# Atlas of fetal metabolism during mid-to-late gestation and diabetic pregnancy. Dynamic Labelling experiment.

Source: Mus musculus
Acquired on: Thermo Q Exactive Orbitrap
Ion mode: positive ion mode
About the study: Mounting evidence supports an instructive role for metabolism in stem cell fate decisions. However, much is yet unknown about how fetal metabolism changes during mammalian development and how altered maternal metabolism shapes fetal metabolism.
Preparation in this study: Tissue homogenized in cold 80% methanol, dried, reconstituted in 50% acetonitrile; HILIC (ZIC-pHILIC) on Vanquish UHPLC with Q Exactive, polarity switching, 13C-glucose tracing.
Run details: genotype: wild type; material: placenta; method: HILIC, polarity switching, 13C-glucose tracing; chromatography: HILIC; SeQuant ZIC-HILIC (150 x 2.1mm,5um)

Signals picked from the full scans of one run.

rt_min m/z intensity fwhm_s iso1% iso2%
5.88 175.0574 4.2e4 20 - -
5.88 112.1082 3.5e4 56 - -
5.88 589.1717 3.1e4 13 - -
5.88 498.2793 2.7e4 13 - -
5.88 126.1026 2.2e4 13 - -
5.88 517.1671 2.0e4 16 - -
5.88 219.0971 1.7e4 13 - -
5.88 114.1190 1.7e4 59 - -
5.88 328.0619 1.7e4 16 - -
5.88 416.0270 1.3e4 56 - -
5.88 104.1074 1.2e4 46 - -
5.88 126.0549 1.1e4 23 - -
5.88 89.0602 1.0e4 56 - -
5.88 435.2091 9.9e3 26 - -
5.94 152.0704 5.9e4 16 - -
5.94 126.0912 4.0e4 16 - -
5.94 211.1050 3.7e4 13 - -
5.94 98.0604 1.9e4 23 - -
5.94 245.1239 1.5e4 20 - -
5.94 111.1172 1.3e4 36 - -
5.94 80.0500 1.1e4 40 - -
5.94 113.1186 1.1e4 23 - -
5.94 195.1226 8.1e3 29 - -
5.94 81.0704 6.8e3 53 - -
5.99 226.0446 1.4e5 13 - -
5.99 95.0608 1.0e5 23 - -
5.99 231.1699 9.6e4 13 - -
5.99 174.1486 9.2e4 13 - -
5.99 142.0862 2.9e4 59 - -
5.99 112.1171 2.6e4 13 - -
5.99 136.0617 1.8e4 56 - -
5.99 228.0532 1.7e4 16 - -
5.99 252.0480 1.4e4 53 - -
5.99 198.1124 1.3e4 53 - -
5.99 222.1122 1.0e4 56 - -
6.05 173.0918 1.8e5 10 - -
6.05 114.0916 1.8e5 63 - -
6.05 276.1952 1.7e5 69 - -
6.05 100.0760 1.4e5 16 - -
6.05 134.0811 1.2e5 10 - -
6.05 786.1624 9.8e4 16 34 -
6.05 118.0652 9.2e4 16 - -
6.05 91.0546 3.9e4 16 - -
6.05 128.0706 3.7e4 16 - -
6.05 258.1330 3.3e4 13 - -
6.10 144.0652 8.5e4 10 - -
6.15 95.0859 9.7e4 57 - -
6.21 85.0257 1.2e5 21 - -
6.21 100.1117 9.8e4 24 - -
6.26 85.0281 8.6e4 15 - -
6.26 73.0884 7.8e4 9 - -
6.26 81.0175 6.8e4 179 - -
6.35 149.0268 1.7e5 8 - -
6.40 129.0659 1.4e5 12 - -
6.45 100.0760 1.5e5 9 - -
6.45 95.0607 1.0e5 12 - -
6.45 109.1014 7.9e4 73 - -
6.45 156.1022 7.8e4 13 - -
6.50 192.0499 3.8e4 24 - -
6.50 170.1174 3.5e4 24 - -
6.50 193.1335 2.9e4 39 - -
6.50 192.0866 2.8e4 10 - -
6.50 246.1807 2.7e4 17 - -
6.50 246.1080 2.5e4 14 - -
6.50 199.1804 2.4e4 39 - -
6.50 82.9454 1.9e4 14 - -
6.50 228.0975 1.9e4 10 - -
6.50 279.1586 1.8e4 36 - -
6.50 72.0814 1.5e4 36 - -
6.50 153.0908 1.3e4 36 - -
6.50 113.0712 1.1e4 33 - -
6.56 239.1386 1.4e5 39 - -
6.56 193.0946 1.3e5 27 - -
6.56 203.0150 1.3e5 17 - -
6.56 269.0391 1.1e5 14 - -
6.56 87.0445 1.1e5 17 - -
6.56 180.0865 9.5e4 36 - -
6.56 178.1071 9.5e4 20 - -
6.56 198.0971 6.2e4 10 - -
6.56 163.0600 5.9e4 10 - -
6.56 334.1389 5.3e4 10 - -
6.56 228.0532 5.2e4 14 - -
6.56 80.9484 4.1e4 14 - -
6.56 210.0971 3.7e4 13 - -
6.56 344.0903 3.7e4 13 - -
6.56 472.2388 3.5e4 14 - -
6.56 142.0862 3.4e4 36 - -
6.56 174.0396 3.1e4 13 - -
6.56 111.0444 3.1e4 10 - -
6.56 186.0760 2.9e4 23 - -
6.56 138.0549 2.7e4 33 - -
6.56 211.0879 1.7e4 13 - -
6.56 190.0347 1.6e4 10 - -
6.56 283.1647 1.6e4 33 - -
6.56 228.1071 1.5e4 13 - -
6.56 185.0529 1.3e4 13 - -
6.56 119.0840 1.3e4 14 - -
6.56 215.0766 1.3e4 13 - -
6.56 226.1070 1.3e4 33 - -
6.56 169.0857 1.2e4 17 - -
6.56 366.2097 1.1e4 30 - -
6.56 391.9595 9.9e3 13 - -
6.56 219.1742 9.9e3 30 - -
6.56 124.0506 9.5e3 23 - -
6.56 110.0967 8.9e3 23 - -
6.56 284.1335 8.5e3 17 - -
6.61 204.0977 8.8e4 17 - -
6.61 276.1436 8.5e4 13 - -
6.61 127.0503 6.3e4 13 - -
6.61 292.0350 5.3e4 20 - -
6.61 222.0968 3.9e4 27 - -
6.61 228.1955 2.9e4 39 - -
6.61 118.0653 2.7e4 39 - -
6.61 270.1272 2.1e4 23 - -
6.61 173.1171 2.0e4 33 - -
6.61 188.1281 1.8e4 27 - -
6.61 230.1136 1.7e4 17 - -
6.61 136.0757 1.7e4 33 - -
6.61 234.1846 1.6e4 33 - -
6.61 159.0764 1.3e4 30 - -
6.61 366.1385 1.2e4 23 - -
6.61 109.0651 8.6e3 27 - -
6.67 233.0629 1.8e5 17 - -
6.67 264.1073 1.1e5 27 - -
6.67 124.0870 5.1e4 39 - -
6.67 102.1281 5.0e4 23 - -
6.67 239.1490 2.5e4 20 - -
6.67 219.0264 1.2e4 14 - -
6.67 330.1288 7.4e3 14 - -
6.73 148.0967 1.6e5 14 - -
6.73 74.0605 1.4e5 14 - -
6.73 406.1311 1.3e5 23 14 -
6.73 88.0762 1.3e5 51 - -
6.73 241.1290 1.1e5 17 - -
6.73 202.0682 1.0e5 27 - -
6.73 225.0728 6.7e4 14 - -
6.73 112.1165 2.5e4 33 - -
6.73 139.0753 2.3e4 24 - -
6.73 167.0702 2.3e4 20 - -
6.73 123.0554 2.2e4 36 - -
6.73 122.0813 2.2e4 33 - -
6.73 405.1985 2.2e4 36 - -
6.73 111.0807 1.6e4 27 - -
6.73 208.0886 1.6e4 17 - -
6.73 123.0805 1.5e4 36 - -
6.73 116.1072 1.2e4 33 - -
6.73 139.1229 9.3e3 20 - -
6.73 151.0752 7.0e3 17 - -
6.78 248.1125 1.4e5 16 - -
6.78 164.0292 1.3e5 20 - -
6.78 266.0300 5.8e4 13 - -
6.78 244.0483 5.3e4 13 - -
6.78 286.1392 5.0e4 20 - -
6.78 219.0973 4.9e4 16 - -
6.78 144.0655 4.7e4 36 - -
6.78 132.1019 4.5e4 23 - -
6.78 201.0155 3.5e4 13 - -
6.78 223.0807 3.5e4 20 - -
6.78 145.0495 3.2e4 33 - -
6.78 174.1123 2.0e4 14 - -
6.78 97.0288 1.9e4 33 - -
6.78 279.0472 1.8e4 20 - -
6.78 212.0648 1.7e4 20 - -
6.78 127.0391 1.6e4 30 - -
6.78 212.1282 1.4e4 33 - -
6.78 187.0601 1.4e4 14 - -
6.78 144.9928 1.4e4 27 - -
6.78 168.0961 1.3e4 33 - -
6.78 474.1599 9.7e3 13 - -
6.84 280.1093 1.5e5 13 - -
6.84 162.0760 1.3e5 36 9 -
6.84 310.1200 1.2e5 16 - -
6.84 212.1032 9.3e4 39 - -
6.84 320.0735 9.1e4 13 - -
6.84 216.0862 7.0e4 16 - -
6.84 255.1174 6.8e4 13 - -
6.84 120.0693 6.6e4 13 - -
6.84 515.1871 5.0e4 13 - -
6.84 212.1085 4.7e4 33 - -
6.84 187.1074 4.0e4 16 - -
6.84 277.0995 3.8e4 13 - -
6.84 154.0473 3.4e4 10 - -
6.84 423.1820 3.1e4 22 - -
6.84 205.1184 3.1e4 13 - -
6.84 246.0969 3.0e4 23 - -
6.84 351.1573 3.0e4 13 - -
6.84 112.1082 3.0e4 33 - -
6.84 810.1307 2.7e4 13 - -
6.84 98.0605 2.3e4 16 - -
6.84 143.0314 2.2e4 13 - -
6.84 332.0745 2.1e4 13 - -
6.84 188.0916 2.1e4 16 - -
6.84 126.0914 2.0e4 36 - -
6.84 195.0876 1.9e4 33 - -
6.84 113.1094 1.6e4 36 - -
6.84 257.1240 1.6e4 13 - -
6.84 215.1023 1.5e4 20 - -
6.84 169.0494 1.4e4 23 - -
6.84 422.1047 1.4e4 17 - -
6.84 126.0550 1.3e4 30 - -
6.84 296.2577 1.0e4 30 - -
6.89 114.0915 1.8e5 101 - -
6.89 84.0449 1.6e5 13 - -
6.89 188.1028 1.6e5 16 - -
6.89 122.0698 9.4e4 13 - -
6.89 354.0764 9.2e4 16 - -
6.89 174.0872 8.9e4 16 12 -
6.89 240.1169 6.8e4 16 - -
6.89 252.1439 6.2e4 19 - -
6.89 256.0810 6.2e4 13 - -
6.89 121.0628 5.5e4 13 - -
6.89 174.0760 5.4e4 13 - -
6.89 121.0285 5.0e4 13 - -
6.89 565.1637 3.6e4 16 - -
6.89 146.0811 3.4e4 19 - -
6.89 173.0920 3.2e4 13 - -
6.89 128.0707 2.9e4 16 - -
6.89 167.0337 2.8e4 13 - -
6.89 198.0427 2.6e4 13 - -
6.89 80.0251 2.4e4 39 - -
6.89 125.0709 2.4e4 16 - -
6.89 210.1125 1.9e4 20 - -
6.89 137.0961 1.3e4 30 - -
6.89 245.1127 1.2e4 33 - -
6.89 369.0226 1.1e4 20 - -
6.89 227.1025 1.0e4 27 - -
6.89 110.0604 9.4e3 23 - -
6.89 130.1226 7.9e3 27 - -
6.89 103.9559 7.8e3 13 - -
6.95 247.1396 1.7e5 16 - -
6.95 158.1538 5.5e4 22 - -
6.95 401.2139 5.1e4 19 - -
6.95 228.1229 4.6e4 16 - -
6.95 246.1332 3.2e4 9 - -
6.95 136.0617 1.8e4 36 - -
6.95 232.0810 1.6e4 22 - -
6.95 391.2834 1.4e4 20 - -
6.95 204.0439 8.4e3 20 - -
7.00 95.0608 1.6e5 105 - -
7.00 86.0605 1.1e5 33 - -
7.00 338.1814 8.8e4 16 - -
7.00 144.9820 7.6e4 385 - -
7.00 294.1175 7.2e4 13 - -
7.00 111.0686 6.9e4 13 - -
7.00 302.0704 4.1e4 12 - -
7.00 241.0289 3.1e4 12 - -
7.00 209.0727 3.0e4 16 - -
7.00 146.9802 2.9e4 26 - -
7.00 385.0027 2.3e4 16 - -
7.00 161.0919 2.2e4 12 - -
7.00 313.0457 1.7e4 9 - -
7.05 219.1337 9.8e4 9 - -
7.05 111.0555 7.2e4 25 - -
7.05 367.1639 6.6e4 13 - -
7.10 114.0551 1.0e5 18 - -
7.10 186.1234 5.0e4 164 - -
7.10 313.1426 5.0e4 89 - -
7.15 258.1318 1.7e5 15 - -
7.15 98.9827 1.3e5 12 - -
7.15 469.1966 1.2e5 15 - -
7.15 86.0962 9.2e4 15 - -
7.15 71.0728 8.4e4 15 - -
7.15 83.0609 5.7e4 38 - -
7.20 361.0866 1.7e5 19 - -
7.20 98.9835 1.2e5 15 - -
7.20 86.0955 1.2e5 12 - -
7.20 130.1591 1.1e5 163 - -
7.20 87.0791 9.4e4 15 - -
7.20 95.0859 7.8e4 317 - -
7.20 71.0717 5.3e4 15 - -
7.20 445.1619 4.9e4 28 - -
7.25 751.0929 1.2e5 12 - -
7.25 127.0193 1.1e5 16 - -
7.25 127.0326 7.7e4 13 - -
7.25 231.0934 4.9e4 13 - -
7.25 91.2357 4.5e4 19 - -
7.25 91.0546 3.3e4 422 - -
7.30 110.0074 6.4e4 13 - -
7.36 523.0465 1.4e5 22 - -
7.36 217.1292 1.2e5 13 - -
7.36 398.0322 9.6e4 22 - -
7.36 775.0718 8.6e4 16 - -
7.36 92.0169 7.4e4 13 - -
7.36 291.1180 7.2e4 28 - -
7.36 170.0575 7.1e4 22 - -
7.36 273.0179 6.0e4 22 - -
7.36 102.1280 4.8e4 16 - -
7.41 272.0793 1.6e5 19 - -
7.41 358.1634 8.5e4 16 - -
7.41 278.0995 3.5e4 16 - -
7.41 130.0602 2.7e4 16 - -
7.41 157.0737 2.4e4 26 - -
7.47 331.1103 1.8e5 13 - -
7.47 131.0470 1.2e5 16 - -
7.47 169.9856 1.1e5 13 - -
7.47 85.0482 1.1e5 19 - -
7.47 88.0762 9.8e4 47 - -
7.47 367.1490 5.1e4 16 - -
7.47 294.0609 5.1e4 19 - -
7.47 112.0394 4.1e4 19 - -
7.47 293.1448 3.4e4 13 - -
7.47 86.0516 3.1e4 16 - -
7.47 225.0534 2.3e4 13 - -
7.47 117.0660 1.5e4 518 - -
7.47 157.0970 1.4e4 209 - -
7.47 102.0683 9.2e3 13 - -
7.52 191.0400 1.0e5 13 - -
7.52 941.0850 5.7e4 16 - -
7.52 225.1229 4.4e4 13 - -
7.52 128.0819 3.3e4 13 - -
7.52 855.5323 2.7e4 16 - -
7.52 291.1368 1.9e4 13 - -
7.52 132.1018 1.8e4 25 - -
7.52 345.0770 1.5e4 13 - -
7.52 72.0814 1.4e4 70 - -
7.52 80.0500 1.2e4 44 - -
7.52 96.0893 9.1e3 35 - -
7.57 370.0515 1.8e5 13 - -
7.57 155.0425 1.5e5 16 - -
7.57 173.0919 1.3e5 19 - -
7.57 87.0558 9.8e4 23 - -
7.57 116.0344 5.3e4 19 - -
7.57 940.9862 5.1e4 19 - -
7.57 127.0866 4.3e4 16 - -
7.57 278.1241 3.8e4 16 - -
7.57 940.8828 3.1e4 23 - -
7.57 940.7841 2.6e4 25 - -
7.57 940.6841 2.2e4 26 137 -
7.57 942.5859 1.6e4 22 - -
7.57 196.0966 1.1e4 13 - -
7.57 366.2092 1.1e4 32 - -
7.62 686.0969 1.3e5 13 - -
7.62 261.1441 8.0e4 16 - -
7.62 260.0736 7.2e4 16 - -
7.62 219.0474 4.2e4 16 - -
7.62 330.0940 4.0e4 19 - -
7.62 345.1263 2.5e4 16 - -
7.62 338.1549 2.4e4 16 - -
7.62 724.0815 2.0e4 16 - -
7.62 84.0813 1.5e4 22 - -
7.62 311.1233 1.4e4 16 - -
7.62 98.0604 1.2e4 16 - -
7.68 136.0618 1.7e5 22 - -
7.68 378.1151 1.5e5 16 - -
7.68 426.0467 1.4e5 19 11 -
7.68 238.0917 1.2e5 19 - -
7.68 268.1023 1.2e5 19 - -
7.68 542.0675 1.1e5 19 21 -
7.68 220.0814 1.0e5 19 - -
7.68 280.2630 7.0e4 13 - -
7.68 637.1343 6.3e4 19 - -
7.68 524.0568 5.8e4 19 - -
7.68 428.0357 5.1e4 16 - -
7.68 180.0865 4.6e4 22 - -
7.68 317.0950 4.4e4 19 - -
7.68 360.1047 4.3e4 16 - -
7.68 296.2580 3.0e4 13 - -
7.68 212.0771 2.8e4 31 - -
7.68 178.1226 2.4e4 90 - -
7.68 420.1067 2.4e4 13 - -
7.68 384.1351 2.4e4 16 - -
7.68 126.0915 2.1e4 37 - -
7.68 161.1364 2.0e4 28 - -
7.68 274.1221 2.0e4 16 - -
7.68 244.1118 1.8e4 13 - -
7.68 272.1712 1.7e4 34 - -
7.68 284.0796 1.6e4 13 - -
7.68 244.1652 1.3e4 22 - -
7.68 232.1176 1.3e4 19 - -
7.68 222.1123 1.2e4 34 - -
7.68 227.1025 9.2e3 19 - -
7.73 120.0656 1.7e5 44 6 -
7.73 252.0532 1.4e5 19 - -
7.73 276.0839 1.3e5 19 - -
7.73 295.1130 1.3e5 16 - -
7.73 364.0633 1.0e5 19 12 -
7.73 212.1052 9.2e4 29 - -
7.73 951.1827 9.1e4 16 40 -
7.73 323.1443 8.3e4 16 - -
7.73 213.0940 6.9e4 86 - -
7.73 162.0759 6.9e4 22 - -
7.73 673.1896 5.8e4 15 - -
7.73 128.0179 5.4e4 19 - -
7.73 212.0813 5.3e4 44 - -
7.73 293.0906 4.7e4 15 - -
7.73 159.1126 4.6e4 19 - -
7.73 862.2071 4.3e4 12 42 -
7.73 603.1433 3.9e4 19 - -
7.73 613.1745 3.5e4 12 - -
7.73 291.0838 3.4e4 15 - -
7.73 296.0902 3.3e4 15 - -
7.73 890.2089 3.1e4 15 - -
7.73 232.0813 2.8e4 19 - -
7.73 499.1613 2.6e4 19 - -
7.73 215.0548 2.6e4 15 - -
7.73 301.1333 2.5e4 13 - -
7.73 126.0550 2.4e4 22 - -
7.73 258.0734 2.4e4 19 - -
7.73 112.1162 2.2e4 86 - -
7.73 118.0501 2.2e4 16 - -
